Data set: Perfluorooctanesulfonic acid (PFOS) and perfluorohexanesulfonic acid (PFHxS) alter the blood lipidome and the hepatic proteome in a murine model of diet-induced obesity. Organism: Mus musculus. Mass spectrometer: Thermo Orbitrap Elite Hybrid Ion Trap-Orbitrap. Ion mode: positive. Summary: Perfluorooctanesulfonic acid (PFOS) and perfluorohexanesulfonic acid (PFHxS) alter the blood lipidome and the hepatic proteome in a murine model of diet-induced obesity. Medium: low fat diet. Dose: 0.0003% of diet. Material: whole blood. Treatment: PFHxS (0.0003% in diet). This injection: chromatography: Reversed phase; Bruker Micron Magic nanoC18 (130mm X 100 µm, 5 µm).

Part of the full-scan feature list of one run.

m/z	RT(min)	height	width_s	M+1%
355.555	42.34	1.8e3	54	-
355.474	42.34	1.8e3	32	-
545.115	42.34	1.7e3	15	-
576.159	42.34	1.6e3	26	-
840.441	42.34	1.6e3	27	76
386.239	42.34	1.4e3	66	-
355.664	42.34	1.3e3	26	-
354.337	42.34	1.2e3	54	-
787.109	42.34	1.2e3	49	-
355.633	42.34	1.2e3	54	-
513.143	42.34	1.1e3	15	-
508.101	42.34	1.1e3	52	-
895.228	42.34	1.1e3	33	-
383.243	42.34	1.0e3	51	-
1265.322	42.34	1.0e3	53	-
1192.302	42.34	9.6e2	41	-
582.102	42.34	9.5e2	21	-
785.165	42.34	9.5e2	21	-
807.572	42.34	9.4e2	13	-
713.109	42.34	8.4e2	40	-
1149.325	42.34	8.3e2	53	-
707.168	42.39	1.3e4	19	50
710.148	42.39	6.0e3	19	-
355.531	42.39	3.2e3	21	36
354.612	42.39	3.1e3	21	-
782.187	42.39	2.4e3	19	-
529.138	42.39	2.1e3	21	-
788.614	42.39	1.9e3	23	-
355.521	42.39	1.9e3	51	-
355.592	42.39	1.7e3	33	-
355.611	42.39	1.7e3	38	-
355.391	42.39	1.6e3	60	-
785.146	42.39	1.5e3	25	55
545.079	42.39	1.3e3	27	-
735.486	42.39	1.3e3	18	-
1154.279	42.39	1.1e3	25	-
355.626	42.39	1.1e3	39	-
458.971	42.39	9.3e2	69	-
356.604	42.39	8.5e2	29	-
385.960	42.39	8.2e2	44	-
355.652	42.39	8.0e2	17	-
802.161	42.39	7.7e2	42	-
857.184	42.39	7.1e2	29	-
691.459	42.44	1.3e3	19	-
559.381	42.44	1.1e3	12	-
647.432	42.44	1.1e3	10	-
427.304	42.44	9.9e2	14	-
449.096	42.44	7.6e2	31	-
638.145	42.44	6.3e2	19	-
355.540	42.48	1.7e3	39	-
355.597	42.48	1.2e3	16	-
515.354	42.48	1.2e3	19	-
603.407	42.48	1.2e3	19	-
355.679	42.48	1.1e3	55	-
563.125	42.50	4.9e3	26	-
360.066	42.50	3.9e3	37	-
375.102	42.50	2.6e3	32	-
355.534	42.50	2.6e3	28	-
354.675	42.50	2.4e3	46	-
355.435	42.50	1.7e3	7	-
355.639	42.50	1.4e3	10	-
355.658	42.50	1.1e3	21	-
856.473	42.50	1.0e3	14	-
354.559	42.50	9.9e2	39	-
355.643	42.50	9.8e2	30	-
471.329	42.50	8.3e2	9	-
354.634	42.56	2.8e3	26	-
354.814	42.56	2.5e3	14	-
354.774	42.56	1.5e3	9	-
355.566	42.56	1.5e3	49	-
355.605	42.56	1.4e3	68	-
376.094	42.56	1.2e3	44	-
354.763	42.56	1.2e3	32	-
356.626	42.56	6.6e2	11	-
355.452	42.60	2.3e3	10	-
564.126	42.60	1.4e3	28	-
355.388	42.60	1.4e3	26	48
355.685	42.60	1.1e3	36	-
355.477	42.63	2.2e3	40	-
355.487	42.63	8.8e2	7	-
354.563	42.65	2.0e3	14	-
355.504	42.65	1.8e3	46	-
355.361	42.65	1.5e3	68	-
355.620	42.65	1.3e3	61	-
354.747	42.65	1.2e3	30	-
356.510	42.65	8.5e2	13	-
537.966	42.70	8.2e2	26	-
353.344	42.76	1.3e4	11	-
667.174	42.76	1.0e4	12	-
1072.306	42.76	5.3e3	53	-
580.123	42.76	4.4e3	36	-
443.334	42.76	4.0e3	19	-
487.359	42.76	3.8e3	16	-
402.988	42.76	2.9e3	57	-
354.605	42.76	2.5e3	33	-
531.385	42.76	2.4e3	19	-
576.159	42.76	2.4e3	13	-
354.739	42.76	2.4e3	28	38
354.337	42.76	2.4e3	53	-
433.065	42.76	2.2e3	14	-
